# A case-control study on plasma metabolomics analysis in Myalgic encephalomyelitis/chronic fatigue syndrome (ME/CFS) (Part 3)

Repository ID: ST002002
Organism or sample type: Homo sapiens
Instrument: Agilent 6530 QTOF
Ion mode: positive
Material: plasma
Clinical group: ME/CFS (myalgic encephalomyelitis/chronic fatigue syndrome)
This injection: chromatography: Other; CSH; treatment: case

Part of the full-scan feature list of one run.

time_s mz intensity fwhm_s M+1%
565 880.718 1.4e4 6 77
566 253.239 1.8e4 249 -
568 214.193 1.1e4 42 -
572 240.227 1.5e4 196 -
572 213.190 8.1e4 249 -
573 793.710 1.8e4 7 37
573 876.799 1.0e4 7 60
574 792.707 3.1e4 6 -
574 862.782 1.2e4 7 64
575 819.725 4.6e4 6 -
575 889.803 1.9e4 7 -
575 903.819 1.4e4 6 -
576 818.722 7.9e4 6 -
576 888.800 2.9e4 7 -
576 902.816 2.0e4 7 -
576 820.728 1.5e4 6 24
578 920.770 4.3e4 8 67
579 844.738 1.4e5 7 64
579 849.695 1.4e4 8 60
579 990.848 1.1e4 8 73
580 928.831 3.4e4 8 65
580 900.794 1.0e4 11 65
580 914.816 5.4e4 8 64
583 772.695 1.7e4 7 79
583 758.680 1.4e4 6 67
583 689.605 3.1e4 6 29
583 369.350 2.6e4 6 35
583 367.267 1.2e4 59 20
585 870.754 2.3e5 9 63
585 940.831 9.1e4 9 66
585 954.847 4.7e4 9 67
585 876.720 1.5e4 8 41
585 688.602 5.2e4 7 -
585 926.812 1.3e4 10 -
586 873.763 1.2e4 12 -
587 896.769 2.1e5 7 68
587 966.847 7.3e4 7 72
587 980.862 3.6e4 7 71
587 875.710 2.3e4 9 -
587 901.728 2.0e4 7 -
587 912.797 1.1e4 11 -
590 832.737 1.7e4 6 53
591 946.785 1.5e4 7 90
595 714.617 7.0e4 6 56
595 858.753 3.4e4 7 65
595 798.711 1.8e4 6 70
596 884.767 1.7e4 8 72
596 784.696 1.3e4 6 -
599 794.721 4.3e4 6 61
599 864.799 2.7e4 6 64
599 1006.876 2.3e4 6 68
599 748.695 2.2e4 6 53
599 734.680 1.9e4 6 57
599 370.353 1.7e4 7 -
599 878.814 1.3e4 5 63
599 928.768 1.0e4 2 -
600 922.784 1.4e5 7 69
600 664.601 7.9e4 6 52
600 992.861 4.6e4 6 70
600 949.798 1.6e4 9 -
601 825.692 2.0e4 6 -
601 927.742 1.6e4 6 -
601 901.725 1.3e4 4 -
601 820.737 1.9e5 7 60
601 890.815 8.6e4 7 65
601 904.828 3.8e4 7 58
601 669.556 1.5e4 7 -
602 826.696 1.1e4 7 -
603 932.853 2.0e4 6 -
603 888.796 1.8e4 6 65
603 823.745 9.9e3 6 -
604 916.830 2.2e5 6 63
604 930.845 9.1e4 6 60
604 851.708 6.4e4 6 61
605 846.753 6.7e5 6 59
605 902.808 2.3e4 10 -
608 872.768 2.3e6 6 63
608 942.847 4.3e5 7 68
608 877.725 1.7e5 7 63
608 956.862 1.2e5 8 68
608 928.829 3.7e4 8 63
608 914.811 2.7e4 8 -
609 954.845 1.6e4 9 80
609 893.700 1.2e4 7 62
609 910.783 1.0e4 8 70
610 915.812 1.5e4 9 -
610 898.784 9.5e5 6 70
610 968.862 1.7e5 7 70
610 903.741 6.9e4 5 62
610 982.878 4.8e4 9 67
610 927.793 1.1e4 10 -
611 690.618 4.9e5 6 57
611 369.351 3.6e5 6 30
611 695.573 6.5e4 6 54
611 948.799 1.8e4 9 -
611 940.826 1.2e4 9 73
611 673.591 1.8e4 6 49
611 808.737 1.7e4 5 49
612 716.634 9.8e3 5 -
612 834.753 4.4e4 9 -
612 717.631 1.6e4 6 58
613 774.711 2.9e4 5 59
613 760.695 2.2e4 6 55
614 835.757 2.7e4 9 35
614 905.826 1.4e4 6 -
618 860.769 1.2e5 6 64
618 930.845 5.9e4 6 65
618 865.726 1.3e4 7 55
619 886.785 5.6e4 9 79
620 724.696 1.1e4 3 69
620 710.677 1.0e4 3 72
621 994.879 5.2e4 7 72
621 640.602 4.1e4 4 47
621 1008.893 2.3e4 5 67
621 1268.125 1.2e4 3 92
622 951.816 2.8e4 7 50
622 929.760 2.2e4 6 -
622 903.742 1.9e4 5 -
622 1294.138 1.5e4 3 79
622 924.801 2.6e5 6 70
623 898.785 1.9e5 5 -
623 750.711 2.9e4 7 62
623 950.816 2.9e4 8 -
623 687.546 1.2e4 7 55
624 671.574 3.1e5 6 -
624 279.158 1.8e5 9 19
624 205.085 6.7e4 8 17
624 736.695 2.8e4 7 68
624 722.680 1.3e4 7 53
624 729.532 1.7e4 6 59
625 672.577 1.6e5 6 27
625 1320.155 8.6e4 6 103
625 149.023 5.7e4 8 -
625 649.591 3.2e4 6 51
625 708.665 1.1e4 7 -
626 666.617 3.3e6 6 54
626 369.350 1.8e6 6 28
626 892.831 7.6e4 6 63
626 1017.936 5.8e4 6 82
626 796.739 3.6e4 6 58
626 905.832 1.0e4 2 -
626 866.814 9.9e3 6 -
626 391.283 1.3e5 8 -
626 827.710 2.4e4 6 57
626 694.636 2.1e4 8 35
627 822.755 3.5e5 6 60
627 906.844 1.9e4 4 54
628 853.726 8.9e4 7 62
628 392.287 3.7e4 8 -
628 848.769 1.6e6 6 62
628 918.848 2.9e5 7 63
628 693.633 4.9e4 9 -
628 889.798 1.2e4 7 -
629 932.862 6.8e4 8 64
629 692.634 6.5e4 6 -
629 904.823 3.4e4 8 -
629 937.701 1.6e4 6 57
629 890.810 1.5e4 8 63
629 915.812 2.2e4 7 -
630 944.864 8.3e5 6 65
630 879.742 2.7e5 6 60
630 931.850 4.1e4 7 -
630 938.715 1.0e4 4 -
631 874.785 4.7e6 6 66
632 958.879 2.0e5 7 68
632 930.847 6.2e4 7 -
632 916.826 4.7e4 7 54
632 900.800 1.5e6 6 70
632 895.714 1.9e4 7 58
633 970.878 2.1e5 8 74
633 905.762 9.1e4 6 59
633 956.861 2.4e4 8 63
633 927.817 6.6e4 14 56
633 942.845 1.5e4 9 70
634 984.894 6.7e4 8 65
638 836.769 4.4e4 7 -
638 934.870 1.4e4 7 -
639 864.792 2.7e4 7 27
639 996.895 2.0e4 15 -
639 907.848 1.7e4 5 41
639 867.742 1.3e4 6 61
640 1011.914 1.0e4 12 37
640 862.785 1.1e5 7 64
640 932.862 6.1e4 7 67
640 837.773 2.6e4 7 -
641 997.897 1.6e4 10 -
642 888.801 8.6e4 8 74
642 1010.910 1.2e4 14 -
642 915.816 1.2e4 8 -
642 952.834 1.6e4 11 86
643 239.224 7.6e4 16 16
644 225.209 2.2e5 17 15
644 211.193 2.2e5 18 -
644 186.057 4.2e4 18 -
644 425.197 2.6e4 14 -
644 213.190 7.4e4 18 17
645 439.212 2.0e4 14 19
646 253.239 1.5e4 18 -
646 694.648 9.9e3 4 -
647 212.196 3.0e4 18 -
649 926.822 7.8e4 6 -
650 934.886 6.0e4 8 56
650 894.856 2.2e4 7 -
650 855.751 6.6e4 6 62
650 853.805 5.3e4 6 17
651 824.779 8.5e4 6 56
651 884.776 1.0e4 7 -
651 895.859 1.2e4 7 -
652 876.809 3.7e6 6 65
652 850.795 1.2e6 6 62
652 946.890 6.7e5 6 63
652 881.766 2.2e5 7 61
652 920.873 2.1e5 6 68
652 960.904 1.5e5 8 69
652 918.852 3.6e4 8 56
652 906.849 2.9e4 7 -
652 392.289 2.5e4 8 -
652 917.837 1.8e4 6 -
652 897.742 1.3e4 7 69
653 939.725 1.4e4 6 59
653 932.872 4.8e4 7 72
654 902.824 1.1e6 6 70
654 972.902 1.6e5 8 70
654 391.286 8.4e4 8 -
654 931.843 1.0e4 7 -
654 959.889 9.8e3 10 -
654 668.639 3.3e5 7 50
654 1019.960 3.2e4 6 81
655 369.353 1.0e6 6 29
655 907.784 7.1e4 7 63
655 928.837 6.3e4 6 -
655 929.838 6.1e4 7 51
655 1324.198 5.8e4 6 97
655 1298.181 5.0e4 6 101
655 673.594 4.1e4 6 52
655 958.884 1.4e4 11 -
655 1273.161 1.4e4 3 38
655 988.922 1.2e4 9 -
657 986.915 4.4e4 9 69
657 998.912 1.2e4 9 59
661 864.801 3.4e4 9 61
661 874.788 2.1e4 6 65
661 955.926 1.6e4 6 -
661 939.910 1.2e5 6 65
661 925.893 1.8e4 6 61
661 975.911 1.2e4 13 -
662 890.815 5.2e4 8 71
662 869.832 2.2e5 6 62
662 868.825 1.2e4 6 -
663 953.926 6.8e4 6 66
663 896.839 1.9e4 6 58
663 911.876 1.8e4 6 -
673 922.878 1.8e4 7 -
673 934.876 1.2e4 7 -
673 946.877 1.0e4 8 -
673 920.861 1.0e4 7 -
673 122.057 1.6e4 121 -
674 904.832 1.6e5 7 68
674 975.913 5.1e4 7 37
674 852.801 3.3e4 7 55
674 960.893 1.2e4 7 -
674 936.890 1.2e4 10 69
675 878.816 1.4e5 6 74
675 948.894 7.1e4 6 72
675 962.909 4.4e4 6 66
675 988.926 3.9e4 7 75
675 931.847 2.4e4 7 -
675 923.884 1.2e4 6 -
675 883.773 1.4e4 6 68
675 909.792 1.4e4 6 70
676 974.910 6.7e4 7 -
676 930.847 2.1e4 7 -
676 907.841 1.3e4 7 -
676 932.852 1.2e4 7 44
681 367.333 4.1e4 6 37
681 369.350 2.8e4 7 37
682 722.680 5.3e4 6 55
682 806.773 2.3e4 6 65
682 792.757 2.2e4 7 56
688 439.212 2.4e4 43 -
689 228.208 1.4e4 46 -
690 425.196 2.8e4 42 -
691 880.831 1.2e4 10 59
692 225.208 2.5e5 44 15
692 239.224 9.3e4 45 18
692 212.196 3.4e4 45 -
692 214.193 1.2e4 45 -
696 906.847 1.3e4 6 69
703 708.673 1.4e4 6 -
705 369.350 2.6e6 6 32
705 724.695 2.3e6 6 56
705 1436.310 2.1e5 6 112
705 279.158 2.0e5 8 19
705 1076.012 1.8e5 6 84
705 729.651 1.3e5 6 56
705 391.283 1.2e5 8 30
705 205.085 7.2e4 8 16
705 149.023 6.3e4 8 10
705 707.669 2.3e4 6 -
705 752.711 1.8e4 10 -
705 787.610 1.5e4 5 59
706 122.056 1.4e4 22 -
707 478.388 1.5e5 60 -
707 808.789 5.4e4 11 60
707 794.773 4.4e4 11 62
707 751.706 2.4e4 10 -
707 301.140 2.2e4 22 -
707 780.757 2.1e4 11 63
707 766.741 2.0e4 11 62
710 425.196 1.7e4 17 -
715 764.575 1.0e4 104 -
722 751.561 1.2e4 103 -
735 492.403 3.7e4 61 -
737 479.391 5.1e4 61 22
739 369.350 1.0e5 3 31
739 1115.078 9.4e4 3 81
739 1027.975 5.3e4 3 85
739 1129.093 3.2e4 2 81
739 1045.000 2.4e4 3 89
739 659.632 2.0e4 3 53
743 366.263 1.1e5 59 -
743 121.120 1.9e4 40 -
743 253.239 2.4e4 53 -
746 367.266 3.0e4 59 -
748 380.278 2.1e4 59 -
753 493.407 1.3e4 63 -
757 522.879 3.6e4 51 33
757 546.917 1.7e4 51 -
757 547.926 1.2e4 52 34
758 130.159 5.3e5 133 10
758 563.943 1.8e5 53 40
758 239.224 1.2e5 51 15
758 549.927 4.1e4 53 40
758 146.154 1.3e4 35 -
758 211.193 4.3e5 51 13
758 225.208 3.6e5 51 15
758 132.138 1.8e5 53 11
758 561.948 3.0e4 53 41
758 139.123 1.4e4 173 -
758 144.174 1.1e4 54 -
759 129.102 5.5e4 6 -
759 550.626 2.4e4 3 39
759 125.107 1.8e4 163 17
759 197.177 1.7e4 20 14
759 228.104 1.3e4 30 -
759 368.423 1.1e4 3 -
759 559.948 9.9e3 12 58
760 160.180 3.7e4 2 13
760 242.121 1.3e4 3 -
760 300.146 1.1e4 3 -
762 425.196 6.0e4 10 17
762 439.212 4.7e4 11 17
762 453.228 1.2e4 12 -
764 122.058 1.4e4 5 -
767 122.065 1.0e4 3 -
779 125.986 1.2e4 41 12
789 122.068 1.4e4 12 -
810 550.626 1.1e4 4 41
817 122.067 1.4e4 11 -
830 122.063 1.6e4 6 -
